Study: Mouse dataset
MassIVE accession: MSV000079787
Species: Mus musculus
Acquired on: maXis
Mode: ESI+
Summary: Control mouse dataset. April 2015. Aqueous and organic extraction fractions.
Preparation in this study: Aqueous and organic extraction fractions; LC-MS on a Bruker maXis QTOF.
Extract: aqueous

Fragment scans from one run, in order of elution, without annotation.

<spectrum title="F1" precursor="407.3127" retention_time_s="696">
<mass_to_charge>147.1182 321.2076 322.2026 339.2198 340.2241 341.2314 357.2292 358.2346 405.2937 407.3109</mass_to_charge>
<intensity>7 86 16 100 19 7 21 8 12 42</intensity>
</spectrum>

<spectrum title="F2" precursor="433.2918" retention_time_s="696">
<mass_to_charge>120.0788 121.0841 123.0417 153.0519 166.0855 167.0865 199.0683 305.2323 337.2728 433.2908</mass_to_charge>
<intensity>58 10 7 8 27 7 8 8 8 100</intensity>
</spectrum>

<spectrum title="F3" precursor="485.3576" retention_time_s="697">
<mass_to_charge>264.2673 282.2757 300.2821 321.2086 339.2197 340.2223 342.3011 357.2309 483.3413 485.3578</mass_to_charge>
<intensity>21 22 9 30 28 18 14 12 45 100</intensity>
</spectrum>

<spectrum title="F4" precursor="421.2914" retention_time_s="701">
<mass_to_charge>123.0426 124.0461 137.0578 165.0917 177.0895 191.1742 203.0199 313.2021 389.3082 421.2904</mass_to_charge>
<intensity>62 14 47 23 27 12 14 15 14 100</intensity>
</spectrum>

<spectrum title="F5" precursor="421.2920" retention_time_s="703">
<mass_to_charge>123.0444 124.0459 137.0609 177.0929 311.2570 321.2075 331.2246 339.2843 403.3517 421.2896</mass_to_charge>
<intensity>16 10 11 10 11 8 7 7 7 100</intensity>
</spectrum>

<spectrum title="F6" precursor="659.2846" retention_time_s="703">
<mass_to_charge>111.1145 145.0986 336.1774 347.2272 351.2274 377.2422 379.2478 656.5154 657.4442 659.2831</mass_to_charge>
<intensity>6 5 9 6 6 11 6 6 7 100</intensity>
</spectrum>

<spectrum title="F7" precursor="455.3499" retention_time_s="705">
<mass_to_charge>133.0981 172.0486 175.1494 189.1637 264.2657 298.2564 339.2209 347.2200 365.2376 455.3543</mass_to_charge>
<intensity>22 31 19 19 18 23 27 25 38 100</intensity>
</spectrum>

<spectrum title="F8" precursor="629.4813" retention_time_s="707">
<mass_to_charge>104.1047 339.2203 346.2160 347.2240 348.2291 365.2354 366.2362 571.3713 572.3690 627.4724</mass_to_charge>
<intensity>16 14 17 81 26 100 29 36 24 12</intensity>
</spectrum>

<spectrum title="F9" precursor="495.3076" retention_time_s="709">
<mass_to_charge>104.1055 145.0884 149.1301 184.0731 185.0772 258.1077 313.2036 313.2727 383.2836 495.3076</mass_to_charge>
<intensity>26 12 9 100 25 10 10 9 11 69</intensity>
</spectrum>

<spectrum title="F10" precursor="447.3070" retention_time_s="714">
<mass_to_charge>123.0432 137.1022 165.0918 217.0725 319.2804 333.2747 339.2236 340.2137 445.3532 447.3075</mass_to_charge>
<intensity>8 7 12 7 9 8 19 7 8 100</intensity>
</spectrum>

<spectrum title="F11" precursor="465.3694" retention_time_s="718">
<mass_to_charge>187.0984 198.0886 296.1997 319.1925 321.2107 336.2332 339.2172 340.2284 371.2239 465.3702</mass_to_charge>
<intensity>17 15 20 17 22 17 17 13 16 100</intensity>
</spectrum>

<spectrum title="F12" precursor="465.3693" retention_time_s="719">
<mass_to_charge>127.0131 149.0089 165.0917 251.1305 268.1669 321.2094 339.2135 339.2805 341.2961 465.3674</mass_to_charge>
<intensity>13 17 16 14 13 23 35 13 13 100</intensity>
</spectrum>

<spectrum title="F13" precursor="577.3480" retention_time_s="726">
<mass_to_charge>147.1080 199.1423 293.2341 295.2232 296.2284 307.2263 310.3116 575.3391 575.3743 577.3475</mass_to_charge>
<intensity>6 5 5 6 5 8 6 5 6 100</intensity>
</spectrum>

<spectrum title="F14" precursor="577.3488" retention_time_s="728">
<mass_to_charge>145.0967 277.2152 293.1725 307.2241 445.3536 506.3491 558.4768 575.3439 575.4291 577.3477</mass_to_charge>
<intensity>3 4 3 5 3 3 3 4 4 100</intensity>
</spectrum>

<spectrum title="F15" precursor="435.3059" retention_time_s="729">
<mass_to_charge>153.0532 188.1054 203.1181 216.1365 231.1495 375.2059 376.2116 377.2190 418.2601 433.2821</mass_to_charge>
<intensity>38 61 29 100 58 66 33 36 32 66</intensity>
</spectrum>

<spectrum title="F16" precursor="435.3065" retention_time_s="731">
<mass_to_charge>153.0507 188.1050 203.1171 216.1362 217.1433 231.1479 375.2064 376.2088 377.2192 433.2885</mass_to_charge>
<intensity>27 51 25 100 34 44 75 28 76 59</intensity>
</spectrum>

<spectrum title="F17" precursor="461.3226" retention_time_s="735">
<mass_to_charge>117.0749 123.1188 131.0417 131.0827 149.1305 165.0845 179.0369 337.7185 458.3456 461.3214</mass_to_charge>
<intensity>6 5 6 5 6 9 5 6 6 100</intensity>
</spectrum>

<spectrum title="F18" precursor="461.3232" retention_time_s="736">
<mass_to_charge>151.1497 159.0988 165.0925 184.0824 232.0768 301.2321 319.1928 337.2702 359.2536 461.3232</mass_to_charge>
<intensity>3 4 4 3 3 3 3 6 3 100</intensity>
</spectrum>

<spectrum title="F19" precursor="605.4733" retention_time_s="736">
<mass_to_charge>165.0924 184.0719 245.2263 263.2344 307.2234 308.2281 321.2384 322.2411 323.2483 605.4737</mass_to_charge>
<intensity>2 2 2 2 20 2 10 3 2 100</intensity>
</spectrum>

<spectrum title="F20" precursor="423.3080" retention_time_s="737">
<mass_to_charge>109.0997 121.0978 147.1167 148.1211 165.0920 166.0920 191.1896 201.1671 421.3329 423.3050</mass_to_charge>
<intensity>22 22 24 17 22 19 17 25 34 100</intensity>
</spectrum>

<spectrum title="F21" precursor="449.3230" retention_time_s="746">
<mass_to_charge>122.1012 123.0795 135.0809 151.0736 165.0903 177.0958 205.1552 216.1405 447.2858 449.3202</mass_to_charge>
<intensity>16 15 15 26 37 25 18 14 23 100</intensity>
</spectrum>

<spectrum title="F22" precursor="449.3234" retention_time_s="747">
<mass_to_charge>107.0824 111.0808 165.0900 187.0318 191.1518 339.2863 340.2962 430.3658 447.3053 449.3232</mass_to_charge>
<intensity>10 9 13 10 7 8 7 8 11 100</intensity>
</spectrum>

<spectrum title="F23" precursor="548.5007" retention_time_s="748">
<mass_to_charge>143.0900 184.0702 268.2712 280.2630 282.2791 294.2779 298.2715 300.2906 530.4821 548.5015</mass_to_charge>
<intensity>25 89 22 52 23 56 100 26 35 43</intensity>
</spectrum>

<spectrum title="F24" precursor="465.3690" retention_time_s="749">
<mass_to_charge>184.0758 187.1261 281.1256 293.0877 337.2448 350.3466 435.3600 463.2727 463.3558 465.3691</mass_to_charge>
<intensity>9 7 9 8 7 7 14 9 10 100</intensity>
</spectrum>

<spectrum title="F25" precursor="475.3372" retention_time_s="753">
<mass_to_charge>184.0732 214.1191 215.1293 216.1365 228.1380 242.1538 243.1606 258.1853 259.1874 475.3378</mass_to_charge>
<intensity>4 5 5 6 9 8 12 100 32 19</intensity>
</spectrum>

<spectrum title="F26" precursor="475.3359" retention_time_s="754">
<mass_to_charge>202.1243 215.1318 216.1392 228.1389 242.1537 243.1599 258.1847 259.1877 475.3360</mass_to_charge>
<intensity>4 5 5 7 7 15 100 36 18</intensity>
</spectrum>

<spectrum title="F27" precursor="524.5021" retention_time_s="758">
<mass_to_charge>104.1082 184.0742 185.0753 264.2691 280.2645 282.2765 298.2731 300.2876 371.2614 524.4987</mass_to_charge>
<intensity>13 100 17 16 32 14 32 17 12 19</intensity>
</spectrum>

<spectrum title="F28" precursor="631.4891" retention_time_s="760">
<mass_to_charge>95.0875 321.2402 322.2408 333.2388 334.2423 335.2469 613.4726 628.5757 629.4574 631.4892</mass_to_charge>
<intensity>5 56 6 100 29 9 6 6 6 61</intensity>
</spectrum>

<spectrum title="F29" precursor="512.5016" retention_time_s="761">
<mass_to_charge>256.2608 264.2646 265.2480 270.2781 282.2804 283.2789 300.2887 301.2903 371.2580 512.5045</mass_to_charge>
<intensity>34 25 13 22 100 43 82 56 13 58</intensity>
</spectrum>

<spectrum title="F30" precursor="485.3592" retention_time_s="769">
<mass_to_charge>123.1138 125.0003 177.1617 190.0902 215.1866 217.0797 311.2658 313.2735 341.3012 485.3586</mass_to_charge>
<intensity>3 2 2 2 2 2 2 2 3 100</intensity>
</spectrum>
